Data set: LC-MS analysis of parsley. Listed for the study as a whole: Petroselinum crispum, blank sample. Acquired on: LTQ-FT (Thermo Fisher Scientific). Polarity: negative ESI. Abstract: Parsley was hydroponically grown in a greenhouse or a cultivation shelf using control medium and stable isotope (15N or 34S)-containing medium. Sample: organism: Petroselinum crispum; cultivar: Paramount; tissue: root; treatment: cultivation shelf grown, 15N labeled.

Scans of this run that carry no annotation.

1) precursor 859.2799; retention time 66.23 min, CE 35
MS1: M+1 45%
727.5123 <0.24>
728.2955 <1.00>
729.2661 <0.33>

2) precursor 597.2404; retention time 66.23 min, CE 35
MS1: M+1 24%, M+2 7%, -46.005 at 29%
257.1669 <0.40>
275.1713 <0.88>
309.1106 <0.11>
321.1769 <1.00>
419.0479 <0.14>
521.2817 <0.42>
547.3251 <0.18>
553.2480 <0.52>
565.3250 <0.38>
579.2344 <0.44>

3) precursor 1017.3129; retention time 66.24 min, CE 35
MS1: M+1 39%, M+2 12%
645.0767 <0.07>
723.2324 <0.05>
741.2822 <0.11>
757.2342 <0.18>
774.3602 <0.21>
775.2532 <1.00>
887.3768 <0.05>
973.2086 <0.10>
999.3110 <0.07>

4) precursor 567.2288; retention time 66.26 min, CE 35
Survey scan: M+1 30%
257.0792 <0.35>
275.1909 <0.34>
291.1525 <0.29>
309.1981 <0.97>
437.2398 <0.34>
445.4975 <0.19>
477.2283 <0.22>
489.4078 <0.54>
523.3081 <1.00>
549.5275 <0.22>

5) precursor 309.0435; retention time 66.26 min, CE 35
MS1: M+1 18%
229.1193 <1.00>

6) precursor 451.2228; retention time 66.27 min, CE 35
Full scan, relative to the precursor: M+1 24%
134.9035 <0.21>
161.0990 <0.48>
203.1738 <0.13>
229.0851 <0.10>
247.0753 <1.00>
271.2619 <0.10>
323.2711 <0.20>
357.4066 <0.10>
374.3000 <0.17>
389.3672 <0.13>

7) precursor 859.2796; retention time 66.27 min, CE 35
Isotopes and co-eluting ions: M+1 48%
727.4609 <0.22>
728.3182 <1.00>
729.2447 <0.35>

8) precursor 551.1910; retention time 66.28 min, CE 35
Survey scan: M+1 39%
192.9963 <0.38>
195.0220 <0.05>
309.2365 <0.05>
311.1324 <0.04>
409.1895 <0.22>
433.2790 <0.17>
459.3129 <0.08>
503.2497 <1.00>
507.2616 <0.07>
533.2980 <0.46>

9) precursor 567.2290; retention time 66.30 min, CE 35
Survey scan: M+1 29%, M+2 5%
257.1900 <0.17>
275.1012 <0.52>
307.1923 <0.33>
309.1389 <1.00>
471.1912 <0.20>
489.3935 <0.71>
521.2146 <0.41>
523.4208 <0.98>
549.2096 <0.34>
552.3118 <0.21>

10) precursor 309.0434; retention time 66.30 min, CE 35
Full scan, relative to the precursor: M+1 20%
229.0891 <1.00>

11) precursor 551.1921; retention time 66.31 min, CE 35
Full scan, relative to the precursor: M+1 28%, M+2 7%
165.0050 <0.06>
193.1123 <0.54>
195.0553 <0.06>
275.1670 <0.05>
355.3278 <0.05>
433.1378 <0.08>
503.2740 <1.00>
507.4743 <0.06>
515.4418 <0.05>
533.3438 <0.38>

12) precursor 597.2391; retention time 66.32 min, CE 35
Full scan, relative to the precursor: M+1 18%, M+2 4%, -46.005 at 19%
257.0292 <0.26>
275.1126 <0.70>
321.2375 <1.00>
467.1840 <0.14>
521.1048 <0.13>
547.3481 <0.08>
551.6252 <0.06>
553.4653 <0.10>
565.0005 <0.09>
579.2757 <0.40>

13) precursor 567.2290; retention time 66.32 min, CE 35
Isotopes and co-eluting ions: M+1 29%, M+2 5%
307.0163 <0.33>
309.1709 <0.57>
310.2705 <0.64>
401.4454 <0.48>
490.6625 <0.52>
522.1753 <0.55>
524.1442 <1.00>
524.9256 <0.39>
532.2309 <0.57>
549.8843 <0.55>

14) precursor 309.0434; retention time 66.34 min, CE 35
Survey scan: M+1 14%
229.0875 <1.00>

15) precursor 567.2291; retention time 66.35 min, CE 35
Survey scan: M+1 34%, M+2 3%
307.1526 <0.32>
309.2280 <0.93>
446.5054 <0.30>
470.3525 <0.15>
472.3443 <0.40>
522.1285 <0.26>
523.2827 <0.14>
524.3047 <1.00>
537.2983 <0.16>
550.2479 <0.91>

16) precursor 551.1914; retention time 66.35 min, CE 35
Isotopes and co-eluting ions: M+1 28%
193.0569 <0.39>
195.0675 <0.08>
309.2299 <0.07>
409.3632 <0.07>
433.3877 <0.13>
471.2546 <0.09>
503.2587 <1.00>
507.2876 <0.07>
533.3588 <0.53>
542.3611 <0.06>

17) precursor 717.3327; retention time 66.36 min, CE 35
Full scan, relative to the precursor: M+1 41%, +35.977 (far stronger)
256.9815 <0.11>
275.0897 <0.73>
291.0181 <0.09>
309.2061 <1.00>
441.3666 <0.85>
565.4522 <0.21>
620.6066 <0.13>
645.9146 <0.14>
671.1033 <0.12>
699.2353 <0.15>

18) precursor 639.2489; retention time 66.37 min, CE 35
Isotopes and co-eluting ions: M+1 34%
341.2785 <0.06>
367.2214 <0.06>
461.3097 <0.07>
563.3154 <0.28>
589.0962 <0.05>
607.2143 <1.00>
621.3071 <0.04>

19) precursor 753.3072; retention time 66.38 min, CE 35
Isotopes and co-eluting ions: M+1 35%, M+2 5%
259.1804 <0.19>
441.2260 <0.14>
449.3455 <0.05>
459.2075 <0.21>
475.2681 <0.13>
492.2046 <0.09>
493.2682 <0.61>
511.2394 <1.00>
709.4869 <0.20>
735.4084 <0.09>

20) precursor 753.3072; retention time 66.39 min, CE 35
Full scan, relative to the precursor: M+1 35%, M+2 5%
259.1098 <0.18>
459.2901 <0.14>
460.2803 <0.19>
475.1298 <0.25>
493.2238 <0.70>
494.3098 <0.72>
511.1354 <1.00>
512.2986 <0.94>
710.3439 <0.31>
736.2632 <0.18>

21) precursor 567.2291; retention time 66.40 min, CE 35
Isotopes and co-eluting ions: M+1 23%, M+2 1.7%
307.2383 <0.37>
309.2218 <0.44>
310.1899 <0.25>
325.1080 <0.25>
446.4116 <0.23>
472.4705 <0.28>
521.4474 <0.17>
522.2847 <0.24>
524.3950 <1.00>
550.3286 <0.27>

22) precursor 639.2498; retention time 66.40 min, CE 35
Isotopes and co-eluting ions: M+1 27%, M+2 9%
341.2186 <0.05>
367.3073 <0.05>
461.2390 <0.07>
529.4692 <0.05>
563.4617 <0.26>
589.4526 <0.10>
595.3638 <0.04>
607.2311 <1.00>
621.3969 <0.05>

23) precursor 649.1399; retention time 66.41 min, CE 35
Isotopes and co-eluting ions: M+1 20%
256.0612 <0.06>
275.0323 <0.06>
485.3569 <0.06>
503.5735 <0.08>
568.4608 <0.06>
583.4003 <0.07>
586.6383 <0.10>
603.1938 <0.35>
605.3653 <1.00>
629.5953 <0.16>

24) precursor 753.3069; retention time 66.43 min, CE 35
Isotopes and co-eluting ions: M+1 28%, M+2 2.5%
241.0694 <0.07>
259.2124 <0.23>
441.1315 <0.11>
459.3331 <0.30>
475.1804 <0.14>
493.2969 <0.79>
510.6710 <0.12>
511.3693 <1.00>
709.4791 <0.31>
735.4177 <0.16>

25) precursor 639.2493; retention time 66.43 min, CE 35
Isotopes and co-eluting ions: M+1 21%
341.1975 <0.05>
461.2762 <0.06>
529.3680 <0.04>
562.8518 <0.05>
563.4828 <0.26>
589.4410 <0.09>
607.2443 <1.00>
621.3334 <0.05>

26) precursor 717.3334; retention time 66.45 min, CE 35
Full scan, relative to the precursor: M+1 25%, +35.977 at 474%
257.0896 <0.45>
275.0699 <1.00>
291.2201 <0.43>
308.0275 <0.23>
309.1838 <0.99>
441.3500 <0.74>
587.3113 <0.18>
645.5051 <0.15>
673.2278 <0.25>
699.2065 <0.42>

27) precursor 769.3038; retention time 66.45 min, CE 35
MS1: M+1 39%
397.2854 <0.08>
475.2136 <0.09>
479.3810 <0.06>
509.1750 <0.33>
511.3831 <0.11>
527.2208 <1.00>
691.4109 <0.05>
721.5728 <0.05>
725.3871 <0.08>
735.7355 <0.04>

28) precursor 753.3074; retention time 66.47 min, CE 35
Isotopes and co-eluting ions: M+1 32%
241.1773 <0.10>
259.1321 <0.15>
397.3144 <0.06>
441.2661 <0.10>
459.3204 <0.18>
475.1830 <0.25>
493.2466 <0.74>
511.3038 <1.00>
709.2642 <0.16>
735.3709 <0.09>

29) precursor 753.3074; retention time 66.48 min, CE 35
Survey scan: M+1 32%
259.3196 <0.22>
460.4605 <0.14>
475.3372 <0.13>
493.2182 <0.65>
494.3552 <0.58>
511.2079 <0.50>
512.3115 <1.00>
709.7485 <0.15>
710.5251 <0.33>
736.4857 <0.24>

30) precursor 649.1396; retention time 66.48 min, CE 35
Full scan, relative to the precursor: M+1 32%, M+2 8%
487.4965 <0.07>
559.0710 <0.07>
586.4182 <0.04>
603.3687 <0.04>
604.6741 <0.08>
605.3647 <1.00>
616.1804 <0.05>
631.5086 <0.13>
634.6257 <0.05>
647.4477 <0.08>

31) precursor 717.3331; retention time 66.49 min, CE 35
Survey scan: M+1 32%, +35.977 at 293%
257.1938 <0.29>
274.9893 <0.41>
309.1331 <0.96>
441.3577 <1.00>
499.6021 <0.13>
559.2610 <0.17>
655.4443 <0.15>
672.5331 <0.18>
673.3637 <0.15>
698.9702 <0.27>

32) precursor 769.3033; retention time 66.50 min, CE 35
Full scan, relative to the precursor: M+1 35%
363.2694 <0.09>
457.1396 <0.05>
491.1178 <0.04>
493.2346 <0.05>
509.3079 <0.36>
511.3429 <0.18>
527.2968 <1.00>
691.3926 <0.05>
725.4615 <0.12>
751.2276 <0.13>

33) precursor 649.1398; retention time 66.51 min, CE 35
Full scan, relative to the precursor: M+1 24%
250.0640 <0.06>
393.0287 <0.04>
431.3275 <0.06>
487.3021 <0.14>
507.7227 <0.06>
567.3928 <0.04>
589.3961 <0.05>
602.8210 <0.05>
605.3516 <1.00>
631.2698 <0.23>

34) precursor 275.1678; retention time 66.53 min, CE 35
257.2051 <1.00>

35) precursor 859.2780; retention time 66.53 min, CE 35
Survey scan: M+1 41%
727.3078 <1.00>

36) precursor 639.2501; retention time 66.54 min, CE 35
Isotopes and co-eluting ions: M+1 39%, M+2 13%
512.4039 <0.04>
530.2812 <0.07>
563.5475 <0.11>
564.5131 <0.18>
590.3385 <0.15>
607.2903 <0.42>
608.3164 <1.00>
618.3697 <0.04>
621.8717 <0.04>

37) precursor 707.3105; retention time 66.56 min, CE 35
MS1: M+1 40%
217.1572 <0.10>
329.1188 <0.08>
347.2111 <1.00>
359.2460 <0.18>
381.2272 <0.11>
619.3635 <0.05>
635.8904 <0.04>
661.3172 <0.08>
675.1966 <0.06>
689.4572 <0.18>

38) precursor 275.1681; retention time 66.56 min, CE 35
257.1631 <1.00>

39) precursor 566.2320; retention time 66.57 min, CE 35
217.0426 <0.52>
346.8609 <0.63>
438.3048 <0.51>
450.2056 <0.99>
469.4267 <1.00>
470.4763 <0.85>
505.4441 <0.54>
522.0425 <0.91>
530.4890 <0.92>
557.5534 <0.97>

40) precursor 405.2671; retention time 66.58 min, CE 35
275.1090 <0.05>
341.3795 <0.17>
359.3061 <1.00>
361.2336 <0.37>
386.8968 <0.09>

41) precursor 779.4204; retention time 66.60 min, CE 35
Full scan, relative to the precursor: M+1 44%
471.4520 <0.05>
585.4734 <1.00>
629.4333 <0.89>

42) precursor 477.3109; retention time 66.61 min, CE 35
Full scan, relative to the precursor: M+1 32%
235.1045 <0.25>
272.0337 <0.19>
291.1836 <0.33>
389.6539 <0.21>
431.1751 <0.61>
433.3884 <0.56>
442.2456 <0.28>
459.2378 <1.00>
460.0726 <0.59>
462.2583 <0.48>

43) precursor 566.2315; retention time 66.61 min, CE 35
227.0244 <0.25>
306.1147 <0.47>
308.0229 <0.25>
469.4698 <0.35>
475.0413 <0.29>
520.2175 <0.79>
522.6329 <0.32>
528.4384 <0.20>
531.6677 <0.31>
548.3917 <1.00>

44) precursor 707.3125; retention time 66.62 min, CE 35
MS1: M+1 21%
217.1414 <0.11>
329.2653 <0.14>
347.2548 <1.00>
359.3618 <0.17>
577.5410 <0.06>
609.0637 <0.07>
661.2760 <0.14>
663.0308 <0.37>
688.4947 <0.05>
689.4168 <0.30>

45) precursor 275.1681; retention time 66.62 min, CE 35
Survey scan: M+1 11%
257.1555 <1.00>

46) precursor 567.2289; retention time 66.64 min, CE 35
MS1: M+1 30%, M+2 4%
257.1368 <0.11>
275.2448 <0.26>
291.0735 <0.18>
307.0801 <0.99>
309.2570 <1.00>
325.0007 <0.45>
471.2902 <0.10>
521.1217 <0.10>
523.2289 <0.65>
549.3552 <0.34>

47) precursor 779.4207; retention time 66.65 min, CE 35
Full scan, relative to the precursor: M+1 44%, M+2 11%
471.4286 <0.05>
585.5135 <1.00>
629.4502 <0.66>

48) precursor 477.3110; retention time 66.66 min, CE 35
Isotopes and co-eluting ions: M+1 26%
226.1145 <0.18>
383.2693 <0.37>
387.3116 <0.26>
391.2020 <0.24>
430.7700 <1.00>
433.3774 <0.26>
441.5390 <0.52>
459.1394 <0.70>
459.8185 <0.29>
462.4938 <0.43>

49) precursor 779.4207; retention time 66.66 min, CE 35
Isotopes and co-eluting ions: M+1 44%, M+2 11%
585.4971 <0.41>
586.5093 <1.00>
629.4557 <0.36>
630.5872 <0.62>

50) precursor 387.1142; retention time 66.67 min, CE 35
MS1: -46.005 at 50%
341.1735 <1.00>
369.1509 <0.06>

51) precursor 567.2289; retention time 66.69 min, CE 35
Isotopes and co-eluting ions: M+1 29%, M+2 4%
275.0757 <0.13>
291.1053 <0.20>
307.2000 <0.78>
309.2391 <1.00>
325.0928 <0.41>
470.4248 <0.18>
505.7120 <0.13>
523.3698 <0.69>
549.3536 <0.39>
557.8345 <0.12>

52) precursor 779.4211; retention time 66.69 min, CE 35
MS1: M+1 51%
585.4706 <1.00>
629.4316 <0.62>

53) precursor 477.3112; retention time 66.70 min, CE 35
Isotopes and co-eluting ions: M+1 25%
370.9970 <0.51>
371.7905 <0.70>
398.6743 <0.58>
405.3400 <0.39>
432.4305 <1.00>
441.4538 <0.79>
442.2623 <0.40>
447.0389 <0.57>
451.0959 <0.38>
462.2913 <0.47>

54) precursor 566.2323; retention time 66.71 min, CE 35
434.3623 <0.23>
469.2565 <0.64>
470.4135 <1.00>
471.4088 <0.29>
503.4192 <0.25>
520.0593 <0.33>
520.7171 <0.29>
522.3188 <0.61>
548.2603 <0.63>
549.6979 <0.24>

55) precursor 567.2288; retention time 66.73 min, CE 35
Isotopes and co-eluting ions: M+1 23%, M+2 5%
257.1776 <0.23>
275.1632 <0.19>
291.1822 <0.12>
307.0266 <1.00>
309.1547 <0.59>
324.9565 <0.23>
469.3641 <0.15>
471.2529 <0.22>
523.3057 <0.58>
549.3768 <0.22>

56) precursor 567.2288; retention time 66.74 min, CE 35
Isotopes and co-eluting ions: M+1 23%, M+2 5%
274.8245 <0.64>
310.3737 <0.47>
325.0480 <0.38>
326.1666 <0.40>
373.3954 <0.37>
492.1172 <0.29>
521.8911 <0.31>
522.5571 <0.36>
523.9313 <1.00>
550.0261 <0.39>

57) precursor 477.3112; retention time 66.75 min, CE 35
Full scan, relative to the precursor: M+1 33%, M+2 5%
424.1558 <0.32>
431.9551 <0.85>
433.4231 <0.73>
434.3592 <1.00>
440.1457 <0.27>
442.2662 <0.92>
450.2044 <0.51>
457.3849 <0.41>
459.5396 <0.85>
470.2206 <0.32>

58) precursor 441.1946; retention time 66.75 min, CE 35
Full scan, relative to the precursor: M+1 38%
253.1543 <0.38>
259.1572 <0.14>
277.3074 <0.06>
279.2435 <0.05>
293.3081 <0.12>
311.2424 <0.56>
381.2130 <1.00>
395.1692 <0.06>
399.2963 <0.57>
412.8861 <0.11>

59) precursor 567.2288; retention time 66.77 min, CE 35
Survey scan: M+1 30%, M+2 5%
256.8560 <0.57>
307.0940 <0.69>
308.1996 <0.57>
309.1546 <0.74>
310.2292 <0.96>
325.0236 <0.80>
472.2609 <0.67>
522.5000 <0.83>
524.3253 <1.00>
537.3487 <0.85>

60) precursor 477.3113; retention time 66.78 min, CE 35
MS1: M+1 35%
167.0469 <0.41>
322.2852 <0.38>
323.1765 <0.27>
349.2075 <0.28>
432.3280 <1.00>
442.0609 <0.87>
443.4471 <0.25>
460.1653 <0.50>
462.4020 <0.71>
463.1442 <0.47>

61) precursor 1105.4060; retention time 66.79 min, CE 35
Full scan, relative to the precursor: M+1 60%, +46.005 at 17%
711.3594 <0.05>
713.2504 <0.08>
733.5963 <0.06>
891.5061 <0.30>
909.2845 <1.00>
909.9082 <0.07>
963.1877 <0.10>
1057.3323 <0.39>
1069.3738 <0.08>
1087.4253 <0.26>

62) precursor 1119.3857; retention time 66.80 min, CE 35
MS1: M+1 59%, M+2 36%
727.3231 <0.36>
741.5479 <0.06>
923.3099 <1.00>
943.1613 <0.13>
976.6980 <0.11>
977.3612 <0.11>
1071.1089 <0.12>
1074.9575 <0.10>
1101.2893 <0.47>
1110.5955 <0.15>

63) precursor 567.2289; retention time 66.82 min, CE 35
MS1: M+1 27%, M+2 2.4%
275.0809 <0.35>
307.1697 <0.47>
309.1484 <1.00>
310.1246 <0.41>
325.0961 <0.28>
431.7942 <0.32>
490.6005 <0.26>
522.2745 <0.84>
524.4343 <0.44>
550.3022 <0.45>

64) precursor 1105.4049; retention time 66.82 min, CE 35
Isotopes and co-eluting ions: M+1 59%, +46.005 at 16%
712.6340 <0.04>
713.4496 <0.06>
767.2757 <0.06>
861.4858 <0.09>
891.5631 <0.09>
909.4325 <1.00>
963.3461 <0.06>
1057.3523 <0.08>
1087.3125 <0.23>

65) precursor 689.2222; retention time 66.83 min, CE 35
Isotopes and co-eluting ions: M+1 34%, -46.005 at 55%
453.4241 <0.35>
507.0941 <0.42>
534.1745 <0.40>
581.3074 <1.00>
603.3171 <0.42>
643.3403 <0.68>
644.9478 <0.48>
658.1035 <0.34>
669.5167 <0.33>
671.2533 <0.90>

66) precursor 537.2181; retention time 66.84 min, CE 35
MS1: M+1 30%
256.9858 <0.74>
291.1632 <0.72>
309.0522 <1.00>
343.0782 <0.29>
447.3375 <0.42>
459.3185 <0.73>
491.2985 <0.74>
493.4883 <0.59>
503.1661 <0.51>
519.1211 <0.47>

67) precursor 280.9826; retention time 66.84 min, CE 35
129.0006 <0.05>
235.0749 <0.54>
237.0528 <1.00>
240.7831 <0.06>
262.2357 <0.15>
263.1209 <0.53>
265.0922 <0.58>

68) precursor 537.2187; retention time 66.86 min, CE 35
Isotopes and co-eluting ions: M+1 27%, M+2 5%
172.0781 <0.16>
244.9722 <0.15>
257.1317 <0.46>
291.1089 <1.00>
309.1363 <0.91>
335.2624 <0.19>
491.2549 <0.22>
493.2960 <0.53>
503.3082 <0.37>
519.3069 <0.25>

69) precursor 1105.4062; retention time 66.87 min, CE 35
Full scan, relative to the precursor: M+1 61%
713.4315 <0.09>
861.4569 <0.08>
891.4514 <0.23>
909.3361 <1.00>
911.2719 <0.04>
929.6205 <0.04>
963.4515 <0.12>
1057.3962 <0.18>
1087.4240 <0.34>

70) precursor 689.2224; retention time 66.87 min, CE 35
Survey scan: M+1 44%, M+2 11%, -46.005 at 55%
312.3546 <0.42>
451.0881 <0.33>
457.4642 <0.19>
559.8080 <0.17>
581.1928 <1.00>
643.0392 <0.88>
643.9426 <0.39>
645.3445 <0.99>
658.0573 <0.25>
660.9772 <0.20>

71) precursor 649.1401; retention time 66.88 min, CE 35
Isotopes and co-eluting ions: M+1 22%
255.0951 <0.05>
275.0813 <0.06>
309.2816 <0.06>
556.8413 <0.06>
586.4147 <0.06>
603.0913 <0.13>
605.2420 <1.00>
625.6528 <0.12>
630.4834 <0.10>
631.3747 <0.05>

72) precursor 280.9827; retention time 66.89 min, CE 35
130.9649 <0.06>
189.0737 <0.07>
219.1355 <0.05>
235.0912 <0.49>
237.0815 <1.00>
249.7561 <0.10>
253.1106 <0.51>
258.7096 <0.05>
263.0108 <0.50>
265.1189 <0.55>

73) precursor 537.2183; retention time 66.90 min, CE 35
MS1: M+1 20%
257.0259 <0.39>
291.1129 <0.56>
309.0459 <1.00>
343.0973 <0.18>
441.3068 <0.19>
459.2452 <0.13>
493.2609 <0.18>
500.7937 <0.23>
503.2398 <0.22>
519.4520 <0.33>

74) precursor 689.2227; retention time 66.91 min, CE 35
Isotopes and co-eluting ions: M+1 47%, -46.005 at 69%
431.2829 <0.32>
551.4536 <0.23>
580.9990 <1.00>
625.3764 <0.34>
630.4236 <0.24>
643.6567 <0.28>
644.5827 <0.35>
665.6052 <0.61>
670.3852 <0.38>
671.7138 <0.46>

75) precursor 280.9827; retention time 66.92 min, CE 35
189.2391 <0.07>
208.8989 <0.19>
219.1338 <0.06>
234.9820 <0.48>
237.0054 <1.00>
239.2482 <0.26>
252.9395 <0.06>
261.1256 <0.13>
263.2610 <0.72>
265.1001 <0.59>

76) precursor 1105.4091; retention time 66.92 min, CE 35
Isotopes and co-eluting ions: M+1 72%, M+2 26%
713.4877 <0.11>
862.4567 <0.11>
891.2950 <0.25>
892.3601 <0.23>
909.3472 <0.91>
910.4241 <1.00>
1057.3315 <0.12>
1058.3684 <0.17>
1087.2319 <0.20>
1088.2513 <0.39>

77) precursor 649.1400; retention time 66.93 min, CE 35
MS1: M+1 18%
311.1590 <0.08>
331.2795 <0.05>
527.7003 <0.04>
571.0156 <0.05>
573.4750 <0.04>
602.9006 <0.13>
605.3137 <1.00>
613.4471 <0.07>
619.0151 <0.14>
631.1592 <0.10>

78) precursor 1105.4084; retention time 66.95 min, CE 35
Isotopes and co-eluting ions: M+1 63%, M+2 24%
713.3053 <0.07>
862.3751 <0.16>
891.4116 <0.09>
892.5007 <0.14>
909.3010 <0.52>
910.4254 <1.00>
964.4930 <0.08>
1058.3677 <0.17>
1087.2843 <0.12>
1088.3474 <0.43>

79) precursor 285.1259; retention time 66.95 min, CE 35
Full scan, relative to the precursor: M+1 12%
223.1364 <0.07>
225.2665 <0.08>
267.1469 <1.00>
268.2205 <0.08>
269.2506 <0.14>

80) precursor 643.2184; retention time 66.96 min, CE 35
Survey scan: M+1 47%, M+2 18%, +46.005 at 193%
233.1379 <0.05>
327.1705 <0.29>
340.9886 <0.07>
371.1965 <0.06>
461.2794 <0.28>
479.1909 <0.09>
491.3487 <0.11>
523.1573 <1.00>
597.6237 <0.08>
624.5706 <0.05>

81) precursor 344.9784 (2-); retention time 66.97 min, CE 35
281.0165 <1.00>
327.2339 <0.09>

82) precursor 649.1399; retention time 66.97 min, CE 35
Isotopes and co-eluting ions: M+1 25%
227.0068 <0.06>
487.2895 <0.05>
571.7686 <0.10>
587.4840 <0.08>
603.2651 <0.07>
604.7537 <0.10>
605.3627 <1.00>
612.7175 <0.08>
617.6345 <0.08>
631.1830 <0.14>

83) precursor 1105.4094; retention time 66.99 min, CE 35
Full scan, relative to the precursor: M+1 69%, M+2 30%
861.6825 <0.07>
891.5355 <0.09>
892.4435 <0.14>
908.7252 <0.08>
909.4132 <0.49>
910.3910 <1.00>
964.3308 <0.13>
1058.4968 <0.20>
1087.4600 <0.13>
1088.4618 <0.25>

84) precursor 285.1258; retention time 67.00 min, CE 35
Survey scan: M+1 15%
143.1189 <0.04>
239.1298 <0.06>
241.2989 <0.52>
243.1429 <0.04>
249.1523 <0.07>
267.1718 <1.00>
269.2357 <0.30>

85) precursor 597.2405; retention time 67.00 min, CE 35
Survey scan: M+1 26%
257.0385 <0.17>
275.1084 <0.83>
289.3052 <0.06>
321.2903 <1.00>
553.2853 <0.11>
565.4139 <0.05>
579.1513 <0.36>

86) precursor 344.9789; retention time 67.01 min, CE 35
281.0699 <1.00>
327.2894 <0.07>

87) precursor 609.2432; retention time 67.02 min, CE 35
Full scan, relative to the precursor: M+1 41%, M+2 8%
379.0312 <0.08>
403.2601 <1.00>
430.4227 <0.07>
435.0933 <0.08>
513.3546 <0.11>
525.3600 <0.08>
547.1757 <0.10>
563.5193 <0.07>
565.5999 <0.15>
585.3292 <0.10>

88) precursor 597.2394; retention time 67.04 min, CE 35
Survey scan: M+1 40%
257.0493 <0.18>
275.1052 <0.50>
321.2250 <1.00>
553.4413 <0.06>
579.1248 <0.22>

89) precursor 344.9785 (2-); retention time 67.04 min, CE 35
281.0806 <1.00>
327.2249 <0.05>

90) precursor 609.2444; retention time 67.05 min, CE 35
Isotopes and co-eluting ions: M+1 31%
359.1758 <0.07>
393.2501 <0.07>
403.2549 <1.00>
447.4722 <0.04>
457.0677 <0.04>
513.4045 <0.05>
531.6097 <0.05>
564.4373 <0.05>
565.3622 <0.10>
591.0370 <0.13>

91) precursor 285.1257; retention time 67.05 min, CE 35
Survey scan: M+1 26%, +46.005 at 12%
208.8572 <0.07>
217.0570 <0.07>
223.2512 <0.12>
241.2161 <0.60>
248.2307 <0.04>
267.1837 <1.00>
268.0963 <0.10>
269.2604 <0.16>

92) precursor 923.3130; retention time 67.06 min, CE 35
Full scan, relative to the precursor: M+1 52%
313.1894 <0.14>
551.2083 <1.00>
667.5248 <0.08>
711.7304 <0.08>
861.2243 <0.09>
862.2380 <0.09>
879.1511 <0.07>
891.8386 <0.09>
905.4363 <0.43>
908.4180 <0.14>

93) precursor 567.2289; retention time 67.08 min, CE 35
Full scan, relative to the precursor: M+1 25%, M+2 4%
275.0918 <0.30>
307.1539 <0.63>
309.1359 <1.00>
324.8794 <0.14>
419.4182 <0.14>
469.5319 <0.27>
521.1920 <0.24>
523.3612 <0.37>
533.2247 <0.19>
549.4562 <0.16>

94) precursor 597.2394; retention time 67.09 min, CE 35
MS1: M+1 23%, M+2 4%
257.1357 <0.15>
274.1599 <0.06>
275.1583 <0.61>
289.1744 <0.05>
321.2892 <1.00>
553.4107 <0.06>
578.5527 <0.07>
579.2009 <0.16>

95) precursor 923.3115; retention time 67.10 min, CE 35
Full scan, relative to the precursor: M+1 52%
391.4526 <0.15>
551.4113 <1.00>
563.9236 <0.26>
577.8005 <0.25>
727.1631 <0.19>
860.9282 <0.13>
875.2876 <0.22>
884.2932 <0.15>
905.0342 <0.22>
905.6725 <0.65>

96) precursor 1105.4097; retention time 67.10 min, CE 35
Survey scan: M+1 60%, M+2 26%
892.2279 <0.09>
893.5015 <0.07>
895.4617 <0.08>
909.3440 <0.11>
910.3075 <0.70>
911.3762 <1.00>
964.4264 <0.17>
965.2739 <0.14>
1088.7424 <0.10>
1089.4642 <0.22>

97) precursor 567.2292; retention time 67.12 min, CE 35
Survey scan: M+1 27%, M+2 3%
257.2079 <0.17>
275.2293 <0.16>
307.1839 <0.23>
309.1018 <1.00>
325.0031 <0.16>
418.9885 <0.09>
519.8388 <0.07>
520.9238 <0.14>
523.2401 <0.22>
549.3939 <0.16>

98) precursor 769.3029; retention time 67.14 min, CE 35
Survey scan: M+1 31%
291.0835 <0.09>
475.0743 <0.09>
493.3094 <0.09>
509.3509 <0.16>
511.3398 <0.08>
526.5284 <0.12>
527.3174 <1.00>
725.3163 <0.38>

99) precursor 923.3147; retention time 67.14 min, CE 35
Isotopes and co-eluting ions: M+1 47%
297.3716 <0.38>
551.2919 <0.98>
569.2244 <0.42>
725.2183 <0.38>
743.4765 <0.68>
752.5328 <0.33>
799.3141 <1.00>
878.3438 <0.53>
893.5109 <0.60>
905.2585 <0.83>

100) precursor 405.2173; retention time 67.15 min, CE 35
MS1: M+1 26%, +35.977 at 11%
359.2521 <0.13>
361.2737 <1.00>
